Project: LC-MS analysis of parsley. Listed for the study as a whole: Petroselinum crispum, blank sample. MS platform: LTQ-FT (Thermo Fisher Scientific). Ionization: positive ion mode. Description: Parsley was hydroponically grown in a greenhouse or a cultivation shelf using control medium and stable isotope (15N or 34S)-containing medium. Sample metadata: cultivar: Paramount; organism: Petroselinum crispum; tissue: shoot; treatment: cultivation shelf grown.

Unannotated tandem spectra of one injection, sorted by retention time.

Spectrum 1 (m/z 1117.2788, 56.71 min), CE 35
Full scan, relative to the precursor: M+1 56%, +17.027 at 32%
#m/z	Abundance
340.9570	8
393.1891	10
449.2227	22
456.4692	9
616.0542	29
617.1547	100
666.5745	13
779.4967	12
789.7527	35
878.6719	20
900.5491	29
932.4801	6
941.1395	32
955.5055	12
1000.5347	68
1084.6150	24
1088.6514	37

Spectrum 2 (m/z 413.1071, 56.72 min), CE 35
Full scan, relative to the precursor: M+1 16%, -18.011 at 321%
#m/z	Abundance
147.0440	4
165.0707	2
377.2555	2
395.1461	100

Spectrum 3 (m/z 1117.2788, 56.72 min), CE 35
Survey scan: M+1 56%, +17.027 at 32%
#m/z	Abundance
450.1927	4
511.1350	13
527.7178	16
569.9153	14
579.4723	9
599.2030	17
617.2523	100
618.2029	78
705.3407	8
718.7632	4
727.5166	6
767.8926	27
807.2256	5
942.7622	6
955.2903	13
986.6919	14
1021.6663	7
1041.4375	7
1073.5554	6
1099.4932	18
1100.6613	35

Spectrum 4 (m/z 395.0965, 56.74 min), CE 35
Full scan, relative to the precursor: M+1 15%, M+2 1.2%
#m/z	Abundance
118.9334	5
126.9396	3
146.9338	100
165.0390	5
212.9578	1
231.0766	4
291.1630	13
377.1851	14

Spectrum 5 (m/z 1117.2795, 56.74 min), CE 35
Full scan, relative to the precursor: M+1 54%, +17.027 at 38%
#m/z	Abundance
566.4340	9
599.4480	79
617.2957	100
779.3155	10
817.5093	14
941.8608	17
948.7653	30
955.3966	43
962.4923	38
967.7665	17
1031.7260	31
1072.3970	70

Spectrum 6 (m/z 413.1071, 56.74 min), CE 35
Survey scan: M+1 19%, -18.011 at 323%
#m/z	Abundance
147.0350	4
165.1022	1
359.1036	1
377.0912	2
395.0757	100

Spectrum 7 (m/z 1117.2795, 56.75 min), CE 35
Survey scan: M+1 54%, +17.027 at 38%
#m/z	Abundance
333.2637	11
416.2077	15
433.2277	9
445.2748	6
447.8999	14
449.0906	26
539.0997	7
544.4372	12
548.2821	6
599.4568	20
600.2649	7
616.6752	31
617.2763	100
618.2142	10
729.4227	10
738.5443	11
759.7213	11
765.9642	5
793.6148	18
935.0327	11
955.2460	17
956.4910	4
964.0669	14
989.6422	5
1023.1685	9
1056.5575	12
1063.5548	15
1099.4526	31
1103.3906	20

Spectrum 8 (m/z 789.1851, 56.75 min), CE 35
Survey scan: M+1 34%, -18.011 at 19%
#m/z	Abundance
231.2411	22
255.1310	8
271.2007	8
272.9238	6
287.1994	7
299.1876	3
321.0269	5
339.1844	9
359.2067	11
377.2173	11
395.1458	100
395.7616	2
425.2562	13
461.2379	5
479.2217	2
513.2993	2
519.3984	3
521.1908	3
541.1340	32
551.8984	2
588.9484	3
592.6907	2
606.9876	17
625.2892	21
638.2271	3
643.5359	3
677.8431	3
685.3248	32
703.2122	10
727.2725	23
744.3271	9
745.3624	4
753.1870	76
761.5950	2
770.5182	20
771.2612	26

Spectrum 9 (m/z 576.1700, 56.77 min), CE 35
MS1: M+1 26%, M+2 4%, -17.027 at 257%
#m/z	Abundance
165.0707	1
254.9793	3
359.0765	3
395.0737	100
465.1780	1
541.0904	2
558.0887	10
558.7869	5

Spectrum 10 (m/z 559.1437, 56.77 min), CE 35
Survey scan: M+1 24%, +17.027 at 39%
#m/z	Abundance
181.0714	6
214.0274	10
223.2481	5
231.0930	8
291.2343	11
310.3287	9
311.2151	6
355.9350	6
361.1862	10
365.4353	7
379.2458	16
395.2405	11
403.4595	9
438.8325	16
443.4521	5
455.0794	6
462.9798	14
468.1376	5
485.5019	9
492.0411	10
494.7231	7
502.3886	13
504.1478	7
510.3025	12
514.9421	15
516.2898	23
522.8190	6
523.5336	7
527.1149	8
530.9077	8
532.4180	13
541.4354	75
542.3173	100
543.5466	24
550.9077	17
554.1691	15

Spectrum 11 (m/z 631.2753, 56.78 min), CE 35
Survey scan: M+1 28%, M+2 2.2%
#m/z	Abundance
299.2201	4
315.2003	1
434.3053	4
448.2821	2
460.3695	1
464.3164	14
490.1898	3
508.1931	1
587.2681	60
595.4229	3
613.2689	100

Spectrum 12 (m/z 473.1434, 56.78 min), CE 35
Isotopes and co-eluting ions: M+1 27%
#m/z	Abundance
146.9827	98
177.0422	4
207.0179	3
225.2179	7
245.0584	2
249.1830	3
256.1823	2
267.1199	3
271.3334	2
289.0906	3
308.9454	100
311.2805	5
316.9462	3
323.1591	6
327.3785	3
356.7717	3
358.7532	3
381.4328	5
384.9850	2
389.9970	7
390.8365	5
397.0717	5
409.2998	4
426.3163	4
427.2163	4
428.2556	6
429.3162	25
430.4568	4
431.8347	3
441.2588	3
443.5212	4
454.2220	40
455.3297	47
459.2126	2
461.8269	3
464.0274	3

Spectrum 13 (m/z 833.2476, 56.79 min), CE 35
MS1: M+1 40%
#m/z	Abundance
271.0632	69
313.1740	2
433.1105	9
475.2419	3
501.0972	1
519.1364	100
567.3418	1
585.2822	4
747.2919	1
815.3111	3

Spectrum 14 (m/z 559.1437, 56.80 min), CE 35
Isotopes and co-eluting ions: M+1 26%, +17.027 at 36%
#m/z	Abundance
223.1467	9
235.1586	7
275.2517	7
303.3469	6
310.7270	10
323.0817	7
336.2159	7
338.9776	9
369.3447	13
375.6537	11
385.2184	10
395.2281	12
396.1152	10
397.0332	10
407.3532	12
422.7809	18
434.8918	7
437.8310	10
455.1719	19
455.9016	7
469.0468	9
469.8904	8
485.5353	7
492.1221	6
496.5382	7
502.3076	14
505.4752	13
513.2195	7
516.4092	15
519.4207	13
523.6386	18
528.3187	20
529.2798	14
531.5385	6
541.5870	100
542.5654	43

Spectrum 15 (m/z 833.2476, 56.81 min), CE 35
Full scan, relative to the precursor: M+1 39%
#m/z	Abundance
271.0622	66
313.2124	2
433.1858	11
475.2685	3
501.1407	2
519.1401	100
567.2786	2
585.2011	6
815.3223	2

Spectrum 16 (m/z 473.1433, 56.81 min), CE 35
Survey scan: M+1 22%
#m/z	Abundance
147.0162	78
165.2119	3
225.0583	4
243.1073	2
271.1537	2
282.2337	2
308.8755	100
319.0099	2
326.2633	2
337.6844	6
356.0648	2
359.2246	2
380.2367	2
382.1099	3
384.4615	2
385.4105	4
391.1286	2
392.9296	4
396.4279	3
398.2592	2
400.1786	2
404.9863	2
406.2505	2
412.9803	2
414.2296	4
415.1281	3
425.9384	2
427.0873	5
429.4431	9
432.0421	4
437.4619	5
443.4098	5
445.3223	3
454.3329	19
455.3326	32
456.1952	3

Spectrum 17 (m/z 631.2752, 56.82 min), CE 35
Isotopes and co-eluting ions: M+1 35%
#m/z	Abundance
299.2432	4
315.0510	1
422.2598	1
434.1663	4
448.2160	1
464.2921	12
465.3151	1
478.3922	1
490.3301	3
508.1219	2
587.2830	63
595.4155	3
612.7725	8
613.4118	100

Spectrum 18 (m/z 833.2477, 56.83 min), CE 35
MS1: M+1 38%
#m/z	Abundance
271.0868	65
313.2333	2
433.1708	10
475.0762	2
501.1483	1
519.1542	100
561.2121	1
567.3013	1
585.3580	5
815.3373	1

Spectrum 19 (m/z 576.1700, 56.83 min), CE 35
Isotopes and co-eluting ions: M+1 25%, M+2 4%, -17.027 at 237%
#m/z	Abundance
165.0867	2
255.1095	2
345.1707	1
359.0847	1
377.1347	1
395.0455	100
429.1042	2
447.2983	5
465.1336	6
539.8934	1
541.2128	2
557.4811	5
558.5208	10

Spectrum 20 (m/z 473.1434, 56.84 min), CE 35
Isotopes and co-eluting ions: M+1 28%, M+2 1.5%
#m/z	Abundance
147.0344	93
165.2013	4
205.8759	2
206.9243	1
225.2225	4
287.2903	2
289.2853	1
292.1696	2
301.1335	3
308.9404	100
310.0810	2
325.2089	1
326.3559	1
336.2610	2
345.3058	2
351.2444	1
370.3820	2
381.0338	2
386.0466	1
390.6692	2
398.3414	3
399.4505	3
405.2498	3
410.3967	2
426.7961	10
429.3827	11
431.1239	2
436.2683	2
437.3705	6
442.2404	2
454.2589	13
455.3638	27
456.2725	2
458.4445	3
459.2026	2
463.3622	2

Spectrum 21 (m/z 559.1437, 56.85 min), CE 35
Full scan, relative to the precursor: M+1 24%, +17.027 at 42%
#m/z	Abundance
185.2022	16
270.1033	19
272.2510	10
273.3295	11
287.1840	9
294.2745	10
347.1713	12
350.1721	24
379.2261	32
397.2037	10
398.2670	15
400.3438	9
402.4587	11
435.9299	23
445.6642	11
461.3947	20
482.3415	22
498.4511	10
500.2512	12
504.4650	16
514.7106	28
516.2342	35
517.0685	14
518.8530	14
520.2041	14
523.0223	37
525.2480	35
526.3356	12
527.6181	36
532.4016	16
536.7285	15
541.4705	100
542.3226	88
545.2957	11
548.3116	31
550.2777	11

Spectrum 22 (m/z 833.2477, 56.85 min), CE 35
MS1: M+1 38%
#m/z	Abundance
271.1221	53
313.1884	1
433.1738	8
475.2711	2
501.2023	1
519.1600	100
567.2084	1
585.3174	5
815.2444	2

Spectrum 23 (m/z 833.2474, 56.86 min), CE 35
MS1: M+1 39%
#m/z	Abundance
271.0511	54
272.1783	2
313.1762	1
433.1165	8
475.1459	2
501.2967	1
519.1864	100
520.1682	6
585.2888	4
815.2535	1

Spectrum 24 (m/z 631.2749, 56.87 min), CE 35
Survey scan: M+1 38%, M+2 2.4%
#m/z	Abundance
299.1911	4
315.2081	1
434.3245	3
448.2418	2
464.2459	12
490.3223	3
508.0627	1
587.3140	60
595.2921	3
613.2798	100

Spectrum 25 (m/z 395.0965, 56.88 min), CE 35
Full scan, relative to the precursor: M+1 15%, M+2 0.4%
#m/z	Abundance
118.9657	4
119.9963	3
127.0518	3
128.0771	2
146.9887	100
147.9627	58
164.9884	6
166.0763	3
213.0550	2
231.0676	2
232.0745	2
291.0647	8
292.1786	12
377.1876	9
378.1451	16

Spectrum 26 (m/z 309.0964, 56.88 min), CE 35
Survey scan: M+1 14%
#m/z	Abundance
146.9482	100
165.0554	5
178.9596	2
263.2562	1
273.2532	3
291.1867	25

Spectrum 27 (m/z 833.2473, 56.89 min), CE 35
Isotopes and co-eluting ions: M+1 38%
#m/z	Abundance
271.1315	57
272.1806	2
313.1682	2
433.1498	8
475.1492	3
501.1896	1
519.1874	100
520.2365	5
585.2335	5
815.1990	1

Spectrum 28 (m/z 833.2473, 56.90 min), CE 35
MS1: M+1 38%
#m/z	Abundance
271.0767	57
272.0938	36
314.1646	1
433.1748	7
434.1682	7
475.2568	1
476.1868	1
502.2581	2
519.1703	61
520.1760	100
521.2820	4
568.2863	1
585.4673	2
586.2990	6
748.2513	1
816.3127	3

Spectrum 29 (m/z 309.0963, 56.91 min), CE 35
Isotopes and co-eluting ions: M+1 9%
#m/z	Abundance
146.9765	100
165.0064	6
179.1664	1
263.0787	1
273.1315	3
291.1355	23

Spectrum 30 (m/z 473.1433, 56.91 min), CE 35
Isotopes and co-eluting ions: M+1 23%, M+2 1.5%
#m/z	Abundance
146.9708	24
183.9901	12
226.8186	10
277.0305	12
279.1216	8
283.9369	10
289.3094	21
307.1796	8
309.7794	24
323.2541	9
325.2626	20
327.0270	16
337.1988	31
370.3467	11
385.3467	11
398.1801	26
415.4077	14
418.1346	10
428.1386	11
429.1916	43
430.3548	36
432.3020	24
437.4458	9
438.3997	26
439.5034	15
441.1524	8
445.7502	20
446.3819	9
447.5194	8
450.1468	18
451.2284	10
455.3797	100
456.3951	52
457.5302	10
459.7338	16
465.4243	17
